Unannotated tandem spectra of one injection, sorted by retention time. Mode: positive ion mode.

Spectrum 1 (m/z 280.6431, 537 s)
223.0665   24
195.0692   39
192.9482   24
184.0664   100
180.9502   25
177.0629   26
167.0787   37
162.9402   35
149.0197   23
136.9253   42
124.9944   34
118.9164   37
112.9863   42
104.1015   24

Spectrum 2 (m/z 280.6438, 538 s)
228.9706   41
198.9609   44
190.8692   29
184.0669   84
180.9507   46
178.0710   30
177.0615   29
167.0787   100
154.9347   48
149.0146   81
136.9259   84
118.9163   66
112.9857   50
104.1034   42

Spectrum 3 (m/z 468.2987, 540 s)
328.8987   11
328.2856   75
327.3900   14
327.2814   100
296.2889   23
284.2272   12
245.0766   17
217.9423   12
195.9798   11
187.0295   11
155.0094   21
151.1460   11
137.1337   12
123.1188   11

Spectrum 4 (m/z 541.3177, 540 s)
504.3357   5
486.2563   14
485.2548   100
475.2042   8
339.2816   18
339.2144   4
290.9317   4
184.0690   8
162.9451   3
146.9789   16
146.0899   4
133.0808   4
124.0786   4
104.1045   26

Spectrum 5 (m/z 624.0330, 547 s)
622.0291   100
558.0151   4
540.0053   14
477.9875   6
475.9917   3
455.9877   2
415.9707   2
413.9744   2
393.9698   3
331.9532   2

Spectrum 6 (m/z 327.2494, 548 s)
327.2482   100
310.3146   14
251.0682   20
224.0792   14
223.0742   23
205.0703   16
195.0800   34
194.0715   15
179.0889   12
178.0757   13
177.0703   17
168.0890   20
167.1075   14
167.0853   36

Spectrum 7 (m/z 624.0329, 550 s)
624.0338   3
622.0285   100
558.0143   5
540.0048   13
477.9885   6
475.9922   3
455.9858   3
415.9694   3
413.9744   3
393.9687   4
331.9526   2

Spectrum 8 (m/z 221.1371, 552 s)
201.0128   4
182.0186   4
177.0568   4
161.0935   12
149.0228   100
147.0807   4
141.9326   4
134.1011   4
122.0930   4
122.0579   4
121.0289   11
115.9671   4
93.0347   4
86.0349   5

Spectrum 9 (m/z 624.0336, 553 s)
624.0309   2
622.0286   100
558.0150   4
540.0056   14
477.9887   6
475.9932   3
455.9856   3
393.9692   4

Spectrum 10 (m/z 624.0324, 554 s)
624.0334   2
622.0292   100
558.0163   4
540.0055   12
477.9872   7
475.9929   3
455.9858   3
413.9760   2
393.9692   4

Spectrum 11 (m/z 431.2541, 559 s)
387.1447   11
342.2453   11
341.0402   11
324.3347   11
269.1551   12
241.1212   13
213.0728   11
169.1048   12
169.0251   100
151.0081   13
136.0879   11
133.9745   13
113.0000   66
105.0339   11

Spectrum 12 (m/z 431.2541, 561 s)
403.8149   9
306.1780   10
268.1524   14
196.9276   10
183.0767   10
174.1303   10
170.0269   10
169.0243   100
157.1192   11
157.0046   10
151.1205   11
115.9626   13
113.9997   10
112.9999   61

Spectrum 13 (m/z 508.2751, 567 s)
381.0978   32
339.2699   95
338.2517   39
337.2573   100
262.1348   29
242.9363   38
184.0608   60
181.0103   35
174.0611   29
171.0531   41
161.0420   31
155.0050   68
109.0985   32
104.1011   40

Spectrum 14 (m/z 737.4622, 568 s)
737.4600   100
473.6805   6
299.1736   7
245.0725   6
199.0816   8
188.0948   12
177.1025   15
149.0154   7
144.0685   14
133.0784   14
129.0374   6
124.0757   7
123.0351   7
117.0856   6

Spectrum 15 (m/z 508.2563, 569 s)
506.3150   35
460.1230   32
381.0076   28
339.2568   100
338.2716   32
338.2443   38
337.2440   55
308.9498   30
194.9818   26
184.0563   61
154.9969   50
150.9337   37
109.0902   60
104.0965   47

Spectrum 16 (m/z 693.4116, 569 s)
693.4125   100
632.7368   6
569.2680   7
566.7741   7
524.3164   7
515.2307   8
473.1740   7
468.2449   6
391.3388   6
341.2704   7
301.1217   6
177.0954   8
133.0761   13
111.0609   6

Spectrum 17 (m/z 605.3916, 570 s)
605.3916   100
563.1069   2
349.1598   3
343.2937   3
342.2903   5
335.1647   2
307.2490   2
301.1264   2
265.1304   2
221.1268   3
162.9829   2
155.0008   4
133.0787   4
104.1009   3

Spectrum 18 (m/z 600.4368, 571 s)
597.3566   6
342.2916   22
341.2870   100
335.0565   6
301.1236   6
261.0242   10
220.0236   6
177.1036   10
155.0027   20
133.0766   14
127.1413   6
124.0735   8
98.9785   7
97.0267   6

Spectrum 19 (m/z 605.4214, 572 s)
605.4203   100
361.1862   6
343.3152   7
342.3065   10
341.2982   6
331.2221   10
301.1436   6
268.0043   5
230.9464   6
221.1371   5
188.1007   5
184.0746   8
155.0085   5
133.0856   8

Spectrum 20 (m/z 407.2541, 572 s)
324.3205   10
283.9104   7
237.9924   10
181.1400   8
174.8972   8
172.9808   11
169.0248   100
158.9634   8
158.9133   8
139.0043   8
118.9247   8
112.9995   68
110.9996   12
101.0690   8

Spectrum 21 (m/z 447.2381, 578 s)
447.2379   100
429.2225   11
353.2576   15
339.2863   5
338.2684   9
337.2657   24
315.2746   5
314.2710   14
313.2654   57
209.0127   19
169.0223   28
168.9516   5
134.9772   31
112.9977   27

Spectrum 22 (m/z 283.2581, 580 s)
242.9494   41
212.9524   35
200.9391   70
197.9266   39
194.9245   35
191.9326   30
188.9207   57
187.9345   100
186.9286   87
149.1297   52
139.1079   38
135.1169   50
107.0834   60
95.0831   29

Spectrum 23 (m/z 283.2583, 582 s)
200.9417   40
197.9252   32
189.9292   60
188.9186   39
187.9359   100
186.9263   82
184.9477   33
164.1464   38
139.1079   41
135.1154   52
121.0998   76
109.0986   46
107.0847   60
95.0836   40

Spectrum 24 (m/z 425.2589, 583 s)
314.2716   24
313.2688   89
257.2403   6
239.2303   4
187.0329   14
170.0255   3
169.0235   100
139.0141   2
123.1140   2
112.9983   67
109.1008   3
95.0840   3

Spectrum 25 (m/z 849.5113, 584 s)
552.3497   5
409.2567   4
408.2491   8
407.2517   13
314.2719   20
313.3079   7
313.2686   91
283.2571   6
235.7928   5
187.0360   9
170.0311   5
169.0234   100
159.0859   4
112.9965   7

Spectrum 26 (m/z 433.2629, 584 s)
430.3066   11
349.2365   9
287.9561   11
268.7833   9
263.9496   9
223.0666   10
188.0096   9
171.9730   8
171.1477   8
169.0235   100
159.0862   9
135.1229   9
112.9966   45
86.9597   9

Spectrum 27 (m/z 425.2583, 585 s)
315.2747   6
314.2717   23
313.2679   99
257.2441   4
239.2311   7
187.0338   7
170.0263   7
169.0229   100
151.0155   3
123.1143   3
112.9979   76
109.0992   5
95.0843   4
94.9884   3

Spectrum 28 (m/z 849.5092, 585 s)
527.1946   5
522.6405   5
408.2494   17
407.2484   39
341.3022   6
315.2795   9
314.2690   23
313.2675   100
283.2567   6
255.9362   7
210.1232   6
187.0297   10
169.0227   84
112.9975   20

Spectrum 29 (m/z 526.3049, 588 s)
524.3609   13
421.2652   11
354.2969   14
342.3015   26
341.2993   100
339.2831   19
285.9490   10
185.0694   9
184.0696   70
173.0184   16
155.0068   29
106.0480   9
104.1065   16
98.9835   13

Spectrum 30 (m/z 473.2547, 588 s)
473.2552   100
441.2249   20
380.2696   25
379.2742   19
340.2885   31
339.2816   41
337.2648   17
265.2607   21
245.0756   21
209.0166   36
196.0777   16
169.0209   27
144.0699   16
134.9802   56

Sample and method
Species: Homo sapiens
Instrument: maXis
Preparation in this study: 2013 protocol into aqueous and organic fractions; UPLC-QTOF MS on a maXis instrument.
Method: aqueous extract, maXis
Material: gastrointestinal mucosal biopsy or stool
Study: Human dataset
Tags: Human, Gastrointestinal tract
